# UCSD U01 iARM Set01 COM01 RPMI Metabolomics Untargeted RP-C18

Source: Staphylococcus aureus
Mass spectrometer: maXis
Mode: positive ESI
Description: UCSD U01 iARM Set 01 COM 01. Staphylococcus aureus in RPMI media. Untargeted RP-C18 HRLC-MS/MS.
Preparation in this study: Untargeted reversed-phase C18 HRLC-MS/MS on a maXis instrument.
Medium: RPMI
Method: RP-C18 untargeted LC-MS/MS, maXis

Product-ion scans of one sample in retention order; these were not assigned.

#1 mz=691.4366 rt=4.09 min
344.202	100
583.353	90
342.203	82
227.118	52
245.143	47
199.122	45
229.168	45
341.202	43
455.290	40
70.076	35

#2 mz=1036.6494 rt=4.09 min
344.201	100
926.545	29
583.354	28
227.117	20
345.204	17
927.548	14
584.356	9
455.289	8
342.201	8
472.265	7

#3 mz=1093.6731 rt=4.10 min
344.201	100
926.544	44
583.354	29
927.547	22
227.118	20
345.204	17
1032.661	10
584.357	9
472.265	9
455.289	8

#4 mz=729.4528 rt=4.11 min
344.201	100
200.153	93
583.354	78
227.117	46
455.290	38
342.201	35
199.121	32
228.149	31
584.355	29
245.141	27

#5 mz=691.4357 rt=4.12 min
344.200	100
583.353	91
342.202	71
227.118	70
229.169	61
455.292	56
199.122	47
245.142	44
70.075	40
211.157	39

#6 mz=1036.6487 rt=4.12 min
344.201	100
926.544	26
583.353	25
227.118	19
345.204	18
927.547	13
584.355	9
472.266	8
455.288	8
751.471	7

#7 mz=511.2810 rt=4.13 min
227.133	100
255.129	86
283.125	18
256.132	15
228.136	15
130.076	14
229.170	9
70.075	4
284.129	3

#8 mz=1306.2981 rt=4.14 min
344.201	100
926.544	92
927.546	43
583.353	39
653.394	37
345.203	17
654.396	16
472.265	16
928.550	16
227.118	14

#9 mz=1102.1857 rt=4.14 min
344.201	100
926.544	39
583.353	30
927.547	20
345.205	17
227.117	15
245.128	13
584.355	11
472.266	9
991.098	8

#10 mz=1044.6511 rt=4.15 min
344.201	100
245.129	53
583.352	48
926.545	30
227.117	20
827.470	19
345.204	18
584.357	16
927.541	15
455.288	12

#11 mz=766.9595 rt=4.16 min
409.230	100
344.201	85
508.302	74
583.353	72
381.234	50
310.158	36
169.146	36
227.117	34
584.357	27
455.289	26

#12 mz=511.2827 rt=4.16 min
227.133	100
255.129	94
283.125	26
228.136	21
229.169	19
130.076	16
256.131	15
70.075	14
245.130	13
110.083	10

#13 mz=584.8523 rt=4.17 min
230.127	100
303.224	63
331.219	55
245.140	26
337.244	26
70.075	25
217.147	23
140.156	23
231.135	22
399.224	21

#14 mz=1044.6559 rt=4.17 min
344.200	100
245.128	54
583.354	42
926.545	28
827.472	21
345.205	18
227.117	16
927.549	15
584.354	13
455.289	12

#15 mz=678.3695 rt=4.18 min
325.159	100
353.155	60
211.158	56
183.162	55
229.170	37
326.227	28
326.162	24
258.078	16
116.081	15
184.168	11

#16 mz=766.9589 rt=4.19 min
409.230	100
344.200	93
508.302	74
583.352	74
381.234	50
169.146	39
227.117	39
310.157	39
245.130	38
455.288	37

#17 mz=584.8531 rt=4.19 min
230.128	100
331.220	44
303.223	39
183.162	31
231.137	29
337.241	19
259.135	18
140.155	18
213.101	16
70.075	16

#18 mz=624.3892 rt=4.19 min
622.059	100
540.033	11
229.169	5
478.013	4
558.044	4

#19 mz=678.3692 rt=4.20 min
229.170	100
325.159	83
183.162	51
353.155	49
211.158	47
244.144	40
326.225	29
116.082	29
70.076	19
230.176	19

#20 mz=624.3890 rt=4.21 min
622.058	100
540.032	12
478.013	4
558.042	4
229.169	3

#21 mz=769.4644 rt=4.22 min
245.128	100
344.199	65
583.351	53
409.229	50
508.300	40
229.169	35
342.199	26
227.117	25
584.354	22
455.286	20

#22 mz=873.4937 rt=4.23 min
527.308	100
344.200	42
528.312	26
583.352	22
229.168	18
873.493	17
347.198	16
345.201	11
227.117	9
245.130	8

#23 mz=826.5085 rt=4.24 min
344.200	100
239.190	75
588.331	51
483.320	30
826.509	24
211.194	23
589.333	21
336.246	21
227.116	19
345.203	18

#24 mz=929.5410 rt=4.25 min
344.201	100
229.168	50
326.225	41
227.118	32
583.352	32
245.129	26
345.203	21
342.200	13
229.133	12
926.544	12

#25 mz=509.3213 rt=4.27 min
281.165	100
70.075	36
255.129	26
156.113	25
227.129	25
116.079	18
110.082	16
183.160	15
229.173	14
282.168	14

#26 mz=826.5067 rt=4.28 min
344.201	100
227.117	31
239.190	29
588.330	27
229.168	25
583.352	17
345.203	15
245.128	14
483.320	14
826.515	13

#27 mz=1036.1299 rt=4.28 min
245.129	100
583.351	55
344.199	42
827.469	38
638.379	26
1032.656	22
828.471	19
926.536	17
584.354	16
455.286	14

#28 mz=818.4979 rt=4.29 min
344.199	100
227.117	39
229.168	33
583.352	27
710.458	25
199.120	19
211.157	15
455.284	15
345.202	15
183.161	14

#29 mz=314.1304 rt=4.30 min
185.083	100
167.072	37
213.079	37
268.122	14
296.121	10
250.110	9
273.151	8
186.086	7
168.074	7
195.071	4

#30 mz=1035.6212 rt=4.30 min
245.128	100
344.199	48
583.349	46
827.469	34
638.380	19
1032.656	18
828.469	17
455.288	15
229.169	15
584.355	14

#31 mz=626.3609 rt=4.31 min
623.061	100
624.063	26
273.150	22
301.145	15
229.169	15
211.158	13
183.162	12
541.033	9
326.224	7
398.202	6

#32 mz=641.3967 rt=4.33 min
229.168	100
86.106	30
266.140	27
259.152	19
211.158	19
110.081	18
314.666	18
226.134	17
230.127	17
70.074	16

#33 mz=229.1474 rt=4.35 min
214.124	100
229.147	50
213.115	32
159.104	19
185.120	11
136.073	10
91.065	10
132.091	8
130.075	7
215.128	6

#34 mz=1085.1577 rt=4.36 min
344.199	100
583.349	35
926.542	34
1032.657	24
638.380	21
927.541	18
345.202	17
1083.599	16
227.116	15
537.329	11

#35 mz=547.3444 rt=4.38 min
245.128	100
342.199	44
239.227	36
455.289	34
427.291	23
267.223	21
120.092	19
140.155	18
70.075	17
229.167	16

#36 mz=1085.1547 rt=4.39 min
344.199	100
583.351	38
926.539	35
1083.598	31
227.115	23
638.379	20
1032.655	20
927.545	18
345.202	18
584.352	15

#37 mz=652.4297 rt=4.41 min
244.144	100
229.168	20
310.230	17
245.143	17
169.145	15
230.128	15
440.272	14
213.171	12
147.088	9
183.163	9

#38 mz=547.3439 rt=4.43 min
245.129	100
342.199	50
239.225	35
140.154	34
120.092	30
455.288	29
267.221	21
246.132	19
343.200	19
427.290	16

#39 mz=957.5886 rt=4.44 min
383.248	100
331.219	47
627.379	45
229.168	29
957.584	25
575.349	24
384.253	22
303.224	20
628.381	19
428.277	13

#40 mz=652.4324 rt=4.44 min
244.143	100
169.144	18
213.170	16
147.088	14
440.272	14
310.233	13
245.146	12
197.140	12
229.168	9
70.074	8

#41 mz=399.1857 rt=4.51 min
266.143	100
185.082	25
267.146	18
213.079	14
248.132	11
294.139	6
110.082	6
195.068	4
186.086	4
167.074	4

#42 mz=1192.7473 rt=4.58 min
926.537	100
583.350	95
927.542	55
849.560	49
1192.748	44
455.285	28
584.354	26
850.561	24
267.220	20
472.262	17

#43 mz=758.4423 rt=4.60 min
344.198	100
588.327	34
229.167	32
245.138	17
227.115	17
589.332	14
217.146	14
345.200	12
758.437	10
268.179	10

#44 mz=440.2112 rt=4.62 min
280.160	100
185.083	20
281.164	19
213.080	19
266.145	12
129.114	6
308.159	6
186.084	5
229.165	4
70.073	4

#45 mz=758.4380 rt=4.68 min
344.198	100
588.325	33
473.298	24
229.167	23
245.141	22
217.145	22
227.116	20
345.201	15
589.330	13
758.440	13

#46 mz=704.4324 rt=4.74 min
301.243	100
233.141	88
261.136	85
329.239	67
376.206	57
188.155	44
302.243	25
377.205	21
279.146	18
154.170	17

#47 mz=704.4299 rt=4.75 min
301.242	100
261.138	74
233.142	73
329.238	47
376.204	46
188.155	37
302.244	26
154.169	22
279.148	21
229.170	15

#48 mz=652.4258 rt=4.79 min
244.142	100
298.181	52
211.156	45
326.176	37
183.160	28
245.146	20
231.102	17
116.080	16
326.225	15
310.229	14

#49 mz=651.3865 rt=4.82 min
244.141	100
298.182	48
183.160	32
326.176	26
211.155	25
310.228	19
440.272	19
326.222	17
245.146	17
213.171	17

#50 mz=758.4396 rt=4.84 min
344.195	100
588.325	38
217.146	28
345.201	27
229.165	23
227.114	21
245.135	14
589.331	11
471.250	9
440.269	9

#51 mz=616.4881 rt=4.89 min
540.028	100
117.101	79
175.145	51
478.005	51
558.040	43
233.187	33
476.012	30
393.989	29
599.454	27
331.965	20

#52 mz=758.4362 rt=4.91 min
344.198	100
588.330	42
229.166	29
268.178	20
217.144	20
440.270	18
227.116	18
245.140	15
345.201	12
199.119	11

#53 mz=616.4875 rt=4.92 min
117.100	100
175.143	74
540.031	67
478.012	44
558.038	36
233.184	28
476.014	20
415.986	19
331.966	17
217.144	14

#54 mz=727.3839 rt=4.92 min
374.177	100
211.155	58
402.172	56
183.160	36
326.222	33
375.178	21
499.227	16
403.175	14
229.168	10
307.096	10

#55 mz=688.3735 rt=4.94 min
335.165	100
211.155	71
363.160	68
183.160	54
268.086	34
326.223	24
460.219	23
336.168	22
364.163	21
116.081	13

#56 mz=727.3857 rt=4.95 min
374.176	100
211.156	42
402.174	41
183.159	41
326.222	33
375.180	27
403.175	19
229.167	11
116.081	10
499.229	9

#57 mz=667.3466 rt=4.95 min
292.122	100
264.127	89
622.051	32
293.124	23
229.167	22
212.116	17
265.125	11
245.129	7
440.258	6
623.041	5

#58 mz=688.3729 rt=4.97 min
335.165	100
183.161	65
363.161	55
211.156	47
268.083	30
336.169	27
326.222	22
460.217	19
116.080	14
229.166	12

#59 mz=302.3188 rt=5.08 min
302.319	100
106.095	10
284.309	9
70.075	5

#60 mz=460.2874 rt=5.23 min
119.094	100
135.089	58
107.093	18
120.096	10
136.095	8
129.065	7
133.073	6
147.075	5
83.059	5
111.054	4

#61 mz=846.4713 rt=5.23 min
437.211	100
415.228	65
119.095	63
135.089	24
281.151	19
416.231	18
438.215	7
120.098	6
147.075	5
129.064	4

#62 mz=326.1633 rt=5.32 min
185.081	100
280.155	68
213.077	53
167.069	50
281.162	15
186.082	12
195.066	11
168.071	8
262.144	7
86.105	5

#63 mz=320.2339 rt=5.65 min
120.089	100
166.095	19
121.093	13
131.058	5
103.062	4
167.100	3

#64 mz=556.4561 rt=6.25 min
133.094	100
89.067	75
371.239	57
177.122	32
134.098	9
372.240	9
327.212	8
245.124	8
221.150	7
178.124	7

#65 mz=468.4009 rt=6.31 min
368.363	100
311.303	52
133.093	32
369.368	29
283.184	27
312.306	22
102.099	19
328.330	19
89.067	15
177.120	8

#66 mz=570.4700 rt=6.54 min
133.093	100
371.238	65
89.067	47
177.120	45
372.240	13
368.366	11
221.143	9
239.157	9
570.467	6
283.184	6

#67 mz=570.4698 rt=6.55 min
133.093	100
89.067	59
371.238	59
177.121	33
265.171	7
372.234	6
368.361	6
221.145	6
230.119	6
134.097	5

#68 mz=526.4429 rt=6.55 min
133.094	100
89.066	48
327.212	44
177.119	26
134.095	10
239.155	7
328.212	6
523.613	6
221.149	6
283.178	5

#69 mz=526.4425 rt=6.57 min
133.094	100
89.067	70
327.210	48
177.120	37
283.183	14
328.215	10
134.096	10
239.160	8
221.144	7
90.071	5

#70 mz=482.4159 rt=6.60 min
133.093	100
89.067	80
283.183	61
177.119	31
284.190	10
134.097	9
195.133	7
178.123	5
239.156	5
107.077	5

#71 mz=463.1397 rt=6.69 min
299.070	100
223.071	99
225.050	94
300.068	34
224.071	21
301.068	20
281.059	18
285.018	15
297.091	13
226.049	11

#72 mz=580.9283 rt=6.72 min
368.364	100
175.141	70
117.097	53
311.308	36
389.265	25
99.089	23
233.185	22

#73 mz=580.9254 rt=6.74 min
117.099	100
368.364	93
175.139	53
369.360	50
389.255	43

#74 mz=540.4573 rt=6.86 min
282.285	100
133.093	90
89.068	48
177.120	39
327.208	35
283.288	32
299.313	24
281.301	17
90.070	10
239.158	10

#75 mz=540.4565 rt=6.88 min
282.286	100
133.093	65
327.208	49
89.067	30
177.119	21
299.313	18
283.291	16
281.300	12
328.210	6
221.147	5

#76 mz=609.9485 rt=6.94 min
175.139	100
117.099	90

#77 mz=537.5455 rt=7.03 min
282.287	100
299.313	19
283.290	16
281.300	12
300.321	6
537.547	5
284.298	3

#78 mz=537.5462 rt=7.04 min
282.288	100
299.314	22
283.294	20
281.303	14
300.317	8
311.301	3

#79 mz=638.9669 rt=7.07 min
175.140	100
117.097	95
291.224	28
186.134	22
429.288	21
505.343	18

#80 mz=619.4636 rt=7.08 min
540.015	100
477.997	42
558.025	34
455.996	19
476.000	18
393.979	17
413.985	14
415.981	14
541.020	9
331.962	8

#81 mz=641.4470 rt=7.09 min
641.447	100
117.097	6
175.138	6
233.182	3
505.339	3
313.208	2
186.128	2
255.158	2
447.321	2

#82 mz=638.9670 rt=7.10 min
117.097	100
175.141	78
233.180	40
313.204	25
447.299	20
389.263	19
255.161	18

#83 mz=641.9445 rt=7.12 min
641.948	100
117.098	7
640.432	5
389.259	4
175.140	4
115.080	3

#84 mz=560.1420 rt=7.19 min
560.139	100
358.076	50
357.078	47
301.066	30
227.048	22
356.081	21
225.068	21
223.072	20
224.068	18
226.066	18

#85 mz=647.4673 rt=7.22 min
647.468	100
441.296	10
347.184	8
117.097	7
175.142	5
291.121	5
442.310	4
591.392	4
115.083	4

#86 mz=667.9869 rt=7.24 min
117.097	100
175.139	49
233.184	34
115.082	16
429.293	15
621.422	14
186.131	12

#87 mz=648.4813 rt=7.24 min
648.473	100
117.098	49
175.139	44
441.295	26
347.185	22
442.298	14
244.134	13
157.132	9
118.102	7
108.094	7

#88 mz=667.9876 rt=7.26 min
117.098	100
175.140	62
233.178	37
186.130	25
389.253	20
157.129	16
552.338	13
176.139	13
622.034	13

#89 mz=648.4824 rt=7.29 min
117.099	100
441.304	65
347.182	59
175.139	57
233.183	46
403.246	32
244.136	30
442.307	27
591.401	21
291.118	19

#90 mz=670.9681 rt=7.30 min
670.968	100
669.462	9
117.096	7
667.807	4
175.138	3
563.387	3
389.256	3

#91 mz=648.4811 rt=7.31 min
648.473	100
441.300	58
347.183	31
175.140	12
442.299	11
244.136	10
147.124	10
403.250	9
591.419	8

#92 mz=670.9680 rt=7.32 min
670.965	100
669.456	48
117.097	11
389.258	7
447.304	6
229.157	6
175.135	5
503.326	5
668.136	5
622.436	5

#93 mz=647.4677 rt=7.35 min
647.468	100
441.297	13
347.189	11
117.099	7
175.139	4
233.188	3
189.168	3
87.052	3

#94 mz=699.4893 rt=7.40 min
699.485	100
117.099	13
175.137	6
233.181	5
186.132	2
371.251	2
429.285	2
679.472	2

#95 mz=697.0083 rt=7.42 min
175.139	100
117.097	88
233.182	34
186.128	22
215.153	14
313.210	14
545.371	12
157.110	12
371.248	12
292.229	12

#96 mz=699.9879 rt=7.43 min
699.989	100
117.097	10
175.140	8
233.179	5
698.471	3
118.100	3
291.219	3
621.429	2
429.291	2
186.130	2

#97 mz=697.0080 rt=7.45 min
117.096	100
175.139	80
233.178	44
115.079	30
505.342	27
313.206	26
157.109	21
447.302	20
157.129	20
563.382	17

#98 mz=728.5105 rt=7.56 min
728.507	100
117.096	9
175.140	8
233.178	4
186.132	3
313.203	3
157.109	3
215.152	2
389.263	2
176.144	2

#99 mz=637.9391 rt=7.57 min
87.051	100
617.413	34
283.269	21

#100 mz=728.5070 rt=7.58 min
728.508	100
117.097	8
233.181	7
175.138	5
115.082	3
186.130	3
371.251	3
255.162	2
313.206	2
429.302	2
